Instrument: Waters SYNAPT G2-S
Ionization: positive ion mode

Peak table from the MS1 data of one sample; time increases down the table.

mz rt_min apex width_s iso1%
683.0653 7.96 4.3e3 21 -
764.3656 7.96 2.4e3 63 -
682.9165 7.96 2.3e3 21 -
681.3279 7.96 2.0e3 72 -
677.4878 8.02 1.1e4 21 -
592.8020 8.02 7.5e3 21 -
790.2374 8.02 6.7e3 21 -
681.3432 8.02 6.7e3 51 -
646.9083 8.02 6.7e3 21 -
818.3943 8.02 6.3e3 34 -
677.7754 8.02 5.5e3 21 -
681.1988 8.02 4.9e3 39 -
595.2851 8.02 4.7e3 21 -
677.2023 8.02 4.4e3 21 -
791.3812 8.02 4.1e3 30 -
807.3754 8.02 3.7e3 35 -
624.3264 8.02 3.3e3 34 -
719.3580 8.02 2.5e3 42 -
757.3913 8.02 2.4e3 42 -
778.3799 8.11 1.1e4 26 -
580.3007 8.11 1.0e4 17 -
727.3544 8.11 1.0e4 21 -
793.3715 8.11 7.3e3 30 -
653.3233 8.11 4.7e3 86 -
637.3345 8.11 4.3e3 42 -
720.3590 8.11 3.0e3 42 -
672.3255 8.11 2.7e3 60 -
755.3608 8.17 9.6e3 17 -
190.9329 8.17 5.8e3 370 -
791.7703 8.17 5.2e3 17 -
827.1389 8.17 4.9e3 26 -
763.3598 8.17 4.8e3 52 -
642.3208 8.17 4.2e3 42 -
816.4062 8.17 3.4e3 72 -
761.3735 8.17 3.4e3 44 -
239.0882 8.17 3.2e3 17 -
133.0611 8.17 3.1e3 47 -
734.3566 8.17 2.6e3 25 -
609.3100 8.25 1.0e4 23 -
656.3205 8.25 5.5e3 69 -
492.2577 8.25 5.4e3 17 -
624.3144 8.25 4.8e3 34 -
604.3027 8.25 3.0e3 26 -
140.0682 8.25 2.5e3 82 -
608.2925 8.25 2.4e3 26 -
806.3870 8.25 2.4e3 42 -
822.4059 8.25 1.9e3 30 -
167.9170 8.25 1.7e3 86 -
848.7608 8.31 4.4e3 21 -
112.9561 8.31 4.2e3 361 -
631.3278 8.31 4.1e3 26 -
676.3378 8.31 3.0e3 34 -
702.3430 8.31 2.9e3 42 -
684.3511 8.31 2.3e3 21 -
781.3766 8.31 2.1e3 39 -
656.5781 8.40 6.0e3 17 -
113.9638 8.40 5.3e3 361 -
552.2870 8.40 4.4e3 30 -
713.3564 8.40 4.2e3 30 -
503.2528 8.40 3.2e3 34 -
803.3914 8.40 3.0e3 30 -
837.3942 8.40 2.7e3 21 68
788.3817 8.40 2.7e3 30 -
735.3486 8.40 2.6e3 25 -
739.3598 8.40 2.6e3 21 -
611.3238 8.40 2.5e3 21 -
668.3325 8.40 2.5e3 25 -
791.3572 8.40 2.4e3 34 -
722.3430 8.40 2.3e3 44 -
623.3183 8.40 2.2e3 34 -
822.3727 8.40 1.9e3 21 -
191.9394 8.40 1.9e3 60 -
808.3936 8.46 3.3e3 37 -
654.3250 8.46 3.0e3 39 -
728.3433 8.46 2.5e3 30 -
708.3658 8.46 2.4e3 26 -
711.3354 8.46 2.4e3 60 -
801.4004 8.46 2.3e3 21 -
700.3448 8.46 2.3e3 39 -
674.3324 8.46 2.2e3 51 -
727.9774 8.52 8.0e3 21 -
760.3741 8.52 4.2e3 37 -
654.3123 8.52 4.1e3 39 -
795.3884 8.52 3.7e3 42 -
826.9402 8.52 3.5e3 34 -
832.4079 8.52 3.0e3 47 -
665.3338 8.52 3.0e3 90 -
612.2933 8.52 2.6e3 42 -
813.3784 8.52 2.5e3 34 -
784.3794 8.60 5.3e3 26 -
821.3835 8.60 3.9e3 60 -
810.3998 8.60 3.2e3 30 -
758.3733 8.60 2.9e3 42 -
829.3884 8.60 2.9e3 26 -
693.3382 8.60 2.9e3 34 -
601.2951 8.60 2.8e3 25 -
748.3752 8.60 2.7e3 46 -
753.3723 8.60 2.6e3 39 -
793.8922 8.60 2.5e3 55 -
672.8621 8.60 2.4e3 25 -
722.3681 8.60 2.3e3 72 -
745.3691 8.60 2.3e3 39 -
139.9881 8.60 1.6e3 73 -
784.3896 8.67 5.7e3 44 -
785.3867 8.67 5.4e3 25 -
794.3737 8.67 5.0e3 47 -
726.3381 8.67 4.1e3 42 70
783.3799 8.67 3.8e3 34 -
679.3481 8.67 3.7e3 34 -
827.3359 8.67 3.5e3 47 -
680.3227 8.67 3.4e3 30 -
695.3526 8.67 3.3e3 68 -
811.3933 8.67 2.6e3 21 -
747.3832 8.67 2.4e3 60 -
826.7361 8.67 2.0e3 51 -
759.3970 8.75 6.9e3 25 -
766.3809 8.75 4.7e3 26 -
733.3401 8.75 4.6e3 51 -
740.3445 8.75 4.1e3 65 -
229.1406 8.75 3.4e3 25 -
666.3320 8.75 2.9e3 30 -
625.3151 8.75 2.6e3 39 -
568.2849 8.75 2.4e3 47 -
764.3817 8.75 2.3e3 60 -
800.3371 8.75 2.0e3 35 -
826.0706 8.81 3.0e3 26 -
750.3595 8.81 3.0e3 39 89
648.3196 8.81 2.8e3 25 -
640.3297 8.81 2.5e3 56 -
831.4167 8.81 2.1e3 26 -
794.3991 8.90 5.5e3 17 -
308.0897 8.90 5.3e3 17 -
828.3985 8.90 3.2e3 68 -
629.3311 8.90 3.2e3 42 -
721.3741 8.90 2.7e3 21 -
803.8983 8.90 2.7e3 34 -
574.2838 8.90 2.7e3 21 -
728.3561 8.90 2.6e3 35 -
810.3712 8.90 2.5e3 39 -
657.3318 8.90 2.2e3 35 -
763.3919 8.90 1.9e3 25 -
808.3716 8.90 1.8e3 42 -
638.7261 8.96 9.7e3 25 -
638.9244 8.96 9.2e3 12 -
532.4368 8.96 8.8e3 16 -
532.6020 8.96 7.7e3 12 -
639.1232 8.96 5.6e3 16 -
787.3926 8.96 3.2e3 39 -
818.3910 8.96 3.2e3 51 65
639.3124 8.96 3.1e3 39 -
712.3614 8.96 2.9e3 46 -
756.3771 8.96 2.9e3 21 -
717.3532 8.96 2.8e3 68 -
741.3569 8.96 2.6e3 39 -
738.3600 8.96 2.5e3 68 -
759.0373 8.96 2.3e3 34 99
698.3579 8.96 2.3e3 25 -
806.3761 8.96 2.1e3 56 -
808.0307 9.02 6.1e3 16 -
638.5234 9.02 4.8e3 21 -
798.4084 9.02 4.7e3 16 68
757.0491 9.02 4.1e3 42 -
716.3534 9.02 2.9e3 72 -
702.3362 9.02 2.5e3 30 -
771.8798 9.02 2.4e3 39 92
729.3458 9.02 2.3e3 51 -
743.3494 9.02 2.1e3 42 -
769.8766 9.02 2.1e3 42 -
641.3205 9.02 1.9e3 30 -
686.3876 9.10 4.9e3 22 -
708.3434 9.10 2.8e3 25 -
757.7131 9.10 2.6e3 30 -
814.4009 9.10 2.6e3 73 -
712.3453 9.10 2.4e3 47 -
195.9118 9.10 2.0e3 85 -
822.4134 9.10 1.7e3 30 -
750.3778 9.16 5.9e3 34 -
689.3480 9.16 2.7e3 67 -
791.3923 9.16 2.5e3 34 -
816.4237 9.16 2.3e3 30 -
741.3259 9.16 2.0e3 21 -
804.4113 9.25 3.5e3 39 -
746.3644 9.25 3.4e3 35 -
784.3794 9.25 2.5e3 22 -
662.3425 9.25 2.5e3 42 -
692.3588 9.25 2.3e3 26 -
733.3712 9.25 2.0e3 34 -
753.3601 9.31 5.6e3 26 -
631.3213 9.31 5.2e3 34 -
762.3582 9.31 3.7e3 34 -
678.3343 9.31 3.3e3 81 -
701.3391 9.31 2.8e3 26 -
803.3921 9.31 2.6e3 17 -
788.3727 9.31 2.0e3 44 -
690.3415 9.39 3.9e3 34 -
756.3548 9.39 3.2e3 42 -
732.3523 9.39 2.7e3 30 -
721.3443 9.39 2.5e3 85 -
726.3730 9.39 2.3e3 47 -
174.0124 9.39 2.1e3 30 -
